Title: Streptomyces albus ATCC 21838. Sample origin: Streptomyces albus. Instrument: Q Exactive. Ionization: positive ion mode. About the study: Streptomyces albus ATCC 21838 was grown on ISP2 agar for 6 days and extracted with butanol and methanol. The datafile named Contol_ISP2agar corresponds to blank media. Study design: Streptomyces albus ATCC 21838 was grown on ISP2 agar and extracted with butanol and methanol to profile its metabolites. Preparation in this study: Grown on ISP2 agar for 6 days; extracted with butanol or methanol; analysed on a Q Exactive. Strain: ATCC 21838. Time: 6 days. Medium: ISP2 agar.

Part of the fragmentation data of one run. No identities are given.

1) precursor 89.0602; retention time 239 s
{"msms": [[87.0046,100]]}

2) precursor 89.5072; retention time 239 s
{"msms": [[87.0046,100],[87.5063,3]]}

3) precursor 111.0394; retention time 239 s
{"msms": [[83.0497,2],[87.0045,13],[88.0047,100],[93.0703,5],[97.0100,43]]}

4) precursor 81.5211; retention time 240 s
{"msms": [[81.0176,96],[81.0452,8],[81.0705,100]]}

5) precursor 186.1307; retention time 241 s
{"msms": [[93.0371,27],[95.0166,10],[102.0917,6],[107.0526,10],[121.0680,5],[127.0940,13],[130.1224,3],[145.1042,32],[162.9073,7],[163.1148,100]]}

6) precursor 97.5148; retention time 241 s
{"msms": [[86.0071,100],[88.9528,9]]}

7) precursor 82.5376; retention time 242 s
{"msms": [[80.0349,100],[82.5377,14]]}

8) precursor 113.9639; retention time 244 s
{"msms": [[81.9964,5],[90.9482,100],[91.0014,8],[91.0579,3],[96.0811,6],[108.9584,6],[113.9639,59]]}

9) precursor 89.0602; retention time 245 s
{"msms": [[87.0045,100]]}

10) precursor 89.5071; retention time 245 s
{"msms": [[87.0045,100],[87.5062,3]]}

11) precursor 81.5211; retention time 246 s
{"msms": [[81.0176,95],[81.0455,8],[81.0704,100]]}

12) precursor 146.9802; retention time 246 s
{"msms": [[84.9603,4],[91.0546,2],[105.0701,2],[105.9540,16],[119.0855,3],[123.9644,100],[124.0150,12],[129.0697,2],[146.9802,3]]}

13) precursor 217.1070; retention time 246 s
{"msms": [[83.0497,4],[111.0444,44],[127.0752,5],[129.0547,12],[129.0699,12],[130.0320,17],[155.0701,100],[173.0807,84],[199.0954,6],[217.1060,77]]}

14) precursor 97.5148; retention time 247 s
{"msms": [[86.0071,100],[88.9529,9]]}

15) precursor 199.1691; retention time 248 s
{"msms": [[81.0705,14],[83.0860,8],[95.0861,12],[100.0761,17],[107.0858,13],[109.1015,67],[111.1169,15],[127.1118,11],[139.0865,13],[199.1679,100]]}

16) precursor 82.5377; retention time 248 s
{"msms": [[80.0349,100]]}

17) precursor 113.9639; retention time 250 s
{"msms": [[90.9482,100],[91.0017,8],[91.0579,4],[96.0811,6],[108.9584,6],[113.9639,50]]}

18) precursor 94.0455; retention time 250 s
{"msms": [[80.0349,26],[82.0143,100],[83.0152,4],[92.0002,3]]}

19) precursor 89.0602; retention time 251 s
{"msms": [[87.0046,100]]}

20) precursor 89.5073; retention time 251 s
{"msms": [[87.0046,100]]}

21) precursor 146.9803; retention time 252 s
{"msms": [[84.9602,5],[91.0548,4],[105.0702,2],[105.9541,17],[119.0857,3],[123.9645,100],[124.0149,10],[146.9801,3]]}

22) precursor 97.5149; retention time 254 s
{"msms": [[81.8924,5],[86.0070,100],[88.9527,6],[90.9481,7]]}

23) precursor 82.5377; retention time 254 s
{"msms": [[80.0349,100],[82.5380,21]]}

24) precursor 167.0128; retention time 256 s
{"msms": [[84.9602,100],[102.9705,10],[107.0858,2],[121.1016,2],[125.9861,7],[143.9965,4],[149.0233,13]]}

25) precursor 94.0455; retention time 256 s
{"msms": [[80.0349,26],[80.0700,2],[82.0144,100],[92.0003,3],[92.0813,2]]}

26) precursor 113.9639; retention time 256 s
{"msms": [[81.9964,3],[90.9482,100],[91.0014,6],[96.0812,8],[108.9583,7],[113.9639,57]]}

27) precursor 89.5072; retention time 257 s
{"msms": [[87.0045,100],[87.5062,3]]}

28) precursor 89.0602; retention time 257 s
{"msms": [[86.0069,2],[87.0046,100]]}

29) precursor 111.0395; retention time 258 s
{"msms": [[83.0497,4],[87.0046,13],[88.0047,100],[91.0548,3],[93.0704,4],[97.0099,29]]}

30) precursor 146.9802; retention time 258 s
{"msms": [[84.9603,4],[91.0547,3],[105.0702,2],[105.9541,15],[119.0859,4],[123.9645,100],[124.0150,11],[146.9805,3]]}

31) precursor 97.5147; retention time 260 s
{"msms": [[86.0071,100],[88.9528,10],[90.9482,6]]}

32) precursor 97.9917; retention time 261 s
{"msms": [[86.0070,5],[87.0045,100],[90.9481,16],[96.0097,5]]}

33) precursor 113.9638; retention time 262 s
{"msms": [[90.9482,100],[91.0015,7],[91.0579,4],[96.0811,5],[108.9586,7],[113.9639,58]]}

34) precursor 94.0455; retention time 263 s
{"msms": [[80.0349,25],[80.9458,3],[82.0143,100],[92.0002,4],[94.0416,4]]}

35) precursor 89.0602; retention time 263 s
{"msms": [[86.5060,2],[87.0046,100]]}

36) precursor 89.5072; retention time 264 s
{"msms": [[87.0045,100],[87.5063,3]]}

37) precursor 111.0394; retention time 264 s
{"msms": [[83.0492,5],[87.0046,10],[88.0047,100],[91.0545,3],[93.0703,7],[97.0099,28]]}

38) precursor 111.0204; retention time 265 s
{"msms": [[83.0498,3],[87.0045,16],[88.0047,100],[91.0546,3],[93.0704,6],[97.0099,29]]}

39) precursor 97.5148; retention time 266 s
{"msms": [[86.0070,100],[88.9529,10],[89.0464,5],[90.9478,7],[95.0116,5]]}

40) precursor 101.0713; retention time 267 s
{"msms": [[83.0497,100],[84.0895,3],[89.0024,31],[90.0011,5],[98.0075,6],[101.0715,23]]}

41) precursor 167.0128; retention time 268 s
{"msms": [[84.9602,100],[102.9706,10],[107.0858,5],[121.1012,3],[125.9863,7],[143.9967,4],[149.0232,11]]}

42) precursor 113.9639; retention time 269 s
{"msms": [[90.9481,100],[91.0014,7],[96.0811,8],[108.9585,8],[113.9639,59]]}

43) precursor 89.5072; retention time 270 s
{"msms": [[87.0045,100],[87.5062,4]]}

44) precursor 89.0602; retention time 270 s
{"msms": [[87.0046,100]]}

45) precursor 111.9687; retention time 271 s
{"msms": [[80.0086,2],[83.0862,3],[88.0049,4],[88.9530,20],[89.0024,100],[95.0250,2],[98.0077,31],[111.9684,4]]}

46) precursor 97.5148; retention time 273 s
{"msms": [[86.0070,100],[88.9529,6],[90.9481,6]]}

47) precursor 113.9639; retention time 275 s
{"msms": [[81.9964,2],[90.9482,100],[91.0017,11],[91.0579,3],[96.0812,7],[97.0653,4],[108.9583,7],[113.9639,51]]}

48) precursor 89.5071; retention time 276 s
{"msms": [[87.0046,100],[87.5064,3]]}

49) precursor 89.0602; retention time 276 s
{"msms": [[87.0046,100]]}

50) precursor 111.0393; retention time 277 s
{"msms": [[83.0498,2],[87.0046,10],[88.0047,100],[91.0546,2],[93.0703,5],[97.0100,31]]}

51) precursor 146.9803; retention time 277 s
{"msms": [[84.9601,4],[105.9541,13],[119.0856,2],[123.9645,100],[124.0150,10],[146.9800,2]]}

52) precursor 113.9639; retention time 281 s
{"msms": [[90.9482,100],[91.0015,13],[91.0580,3],[96.0814,8],[108.9586,6],[113.9639,52]]}

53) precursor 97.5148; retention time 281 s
{"msms": [[86.0071,100],[88.9529,14],[90.9481,7]]}

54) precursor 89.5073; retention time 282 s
{"msms": [[87.0046,100]]}

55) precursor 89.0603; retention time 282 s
{"msms": [[87.0045,100]]}

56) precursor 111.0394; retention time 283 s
{"msms": [[87.0045,18],[88.0047,100],[93.0703,6],[97.0099,41]]}

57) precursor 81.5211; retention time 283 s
{"msms": [[81.0176,94],[81.0455,5],[81.0704,100]]}

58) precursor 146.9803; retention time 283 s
{"msms": [[84.9603,4],[105.9540,15],[119.0857,3],[123.9644,100],[124.0149,11],[146.9805,4]]}

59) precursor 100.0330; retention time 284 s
{"msms": [[82.0656,3],[82.0737,5],[83.0860,100],[86.0040,23],[88.0047,81],[89.0024,49],[95.0094,5],[95.9873,3],[97.0099,28],[98.0078,14]]}

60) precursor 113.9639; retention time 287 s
{"msms": [[90.9482,100],[91.0016,7],[96.0812,8],[97.0654,2],[108.9585,5],[113.9639,52]]}

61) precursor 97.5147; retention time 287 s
{"msms": [[86.0070,100],[88.9528,7],[90.9482,6],[94.0319,4]]}

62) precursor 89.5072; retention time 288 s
{"msms": [[87.0045,100],[87.5065,2]]}

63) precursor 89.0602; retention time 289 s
{"msms": [[87.0046,100]]}

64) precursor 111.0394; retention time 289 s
{"msms": [[83.0497,3],[87.0045,13],[88.0047,100],[93.0703,3],[97.0099,29],[98.9617,3]]}

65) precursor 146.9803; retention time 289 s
{"msms": [[84.9601,2],[91.0547,2],[105.9541,14],[123.9644,100],[124.0150,11],[146.9801,2]]}

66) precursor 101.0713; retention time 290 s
{"msms": [[83.0497,100],[83.0861,4],[89.0024,27],[90.0013,7],[98.0078,11],[101.0714,16]]}

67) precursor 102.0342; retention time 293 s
{"msms": [[84.0528,4],[88.0236,100],[90.0013,3],[91.0013,2],[97.0282,3]]}

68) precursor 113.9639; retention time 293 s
{"msms": [[90.9482,100],[91.0015,6],[96.0812,7],[97.0651,4],[108.9586,8],[113.9639,55]]}

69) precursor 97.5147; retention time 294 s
{"msms": [[86.0069,100],[90.9481,11],[91.8903,6]]}

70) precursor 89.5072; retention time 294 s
{"msms": [[87.0045,100],[87.5060,3]]}

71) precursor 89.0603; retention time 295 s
{"msms": [[87.0045,100]]}

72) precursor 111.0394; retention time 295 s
{"msms": [[83.0494,3],[87.0045,15],[88.0047,100],[93.0705,6],[97.0099,42]]}

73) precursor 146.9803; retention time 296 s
{"msms": [[84.9602,2],[105.9541,13],[119.0856,2],[123.9644,100],[124.0150,11],[146.9803,3]]}

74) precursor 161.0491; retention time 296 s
{"msms": [[105.0340,4],[114.9711,6],[117.0701,6],[119.0853,4],[129.0280,10],[133.0651,9],[137.9867,37],[138.0332,76],[147.0383,100],[156.0439,8]]}

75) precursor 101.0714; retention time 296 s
{"msms": [[83.0497,100],[84.0894,4],[89.0024,39],[90.0012,4],[98.0078,13],[101.0714,20]]}

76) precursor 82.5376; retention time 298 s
{"msms": [[80.0349,100]]}

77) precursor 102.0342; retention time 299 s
{"msms": [[84.0533,5],[88.0237,100],[91.0015,4],[97.0081,4]]}

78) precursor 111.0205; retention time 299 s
{"msms": [[87.0045,11],[88.0047,100],[93.0703,3],[97.0099,35]]}

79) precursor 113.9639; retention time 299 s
{"msms": [[81.9965,4],[90.9482,100],[91.0014,8],[91.0579,4],[96.0811,7],[108.9585,8],[113.9639,56]]}

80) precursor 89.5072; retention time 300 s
{"msms": [[87.0046,100],[87.5063,2]]}

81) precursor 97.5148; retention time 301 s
{"msms": [[86.0069,100],[88.9531,5],[90.9482,7]]}

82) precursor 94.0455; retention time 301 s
{"msms": [[80.0349,23],[82.0143,100],[91.0016,3],[94.0418,4]]}

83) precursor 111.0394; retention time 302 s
{"msms": [[87.0045,12],[88.0047,100],[93.0704,5],[97.0099,35]]}

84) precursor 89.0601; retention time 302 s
{"msms": [[86.0069,2],[87.0045,100]]}

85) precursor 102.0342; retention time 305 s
{"msms": [[84.0531,3],[85.0288,4],[88.0236,100],[91.0005,3],[97.0079,16]]}

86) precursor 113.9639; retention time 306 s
{"msms": [[90.9481,100],[91.0016,6],[91.0578,2],[96.0811,10],[108.9583,8],[113.9639,51]]}

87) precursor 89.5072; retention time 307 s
{"msms": [[87.0046,100],[87.5061,3]]}

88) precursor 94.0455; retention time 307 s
{"msms": [[80.0349,20],[81.5139,4],[82.0144,100]]}

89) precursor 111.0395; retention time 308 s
{"msms": [[87.0046,10],[88.0047,100],[91.0547,2],[93.0704,6],[97.0099,35]]}

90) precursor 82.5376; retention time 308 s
{"msms": [[80.0349,100],[80.2094,19]]}

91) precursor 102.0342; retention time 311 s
{"msms": [[80.0203,3],[85.0183,3],[88.0236,100],[91.0015,5],[97.0079,4]]}

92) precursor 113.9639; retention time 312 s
{"msms": [[90.9482,100],[91.0016,9],[91.0578,2],[96.0807,7],[97.0652,4],[108.9586,9],[113.9639,55]]}

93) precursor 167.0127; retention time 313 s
{"msms": [[84.9602,100],[95.0497,13],[102.9706,11],[107.0858,4],[121.1013,4],[125.9861,8],[143.9967,4],[149.0233,11],[149.0595,4]]}

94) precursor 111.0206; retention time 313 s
{"msms": [[83.0495,3],[87.0045,14],[88.0047,100],[93.0704,4],[97.0100,31]]}

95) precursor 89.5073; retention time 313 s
{"msms": [[87.0046,100],[87.5062,3]]}

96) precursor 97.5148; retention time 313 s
{"msms": [[84.9819,7],[86.0070,100],[88.9526,10],[90.9481,10]]}

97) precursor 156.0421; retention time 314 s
{"msms": [[110.0717,21],[113.9639,21],[114.9663,12],[119.9121,3],[130.0632,4],[131.9749,3],[132.9766,2],[156.0420,100]]}

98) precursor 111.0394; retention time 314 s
{"msms": [[87.0044,10],[88.0047,100],[91.0546,2],[93.0705,5],[97.0099,44]]}

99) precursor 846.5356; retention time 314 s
{"msms": [[486.2844,5],[504.2953,100],[586.3729,3],[604.3837,18],[810.5122,7],[828.5244,26],[846.5359,9]]}

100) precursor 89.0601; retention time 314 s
{"msms": [[86.5062,2],[87.0046,100]]}
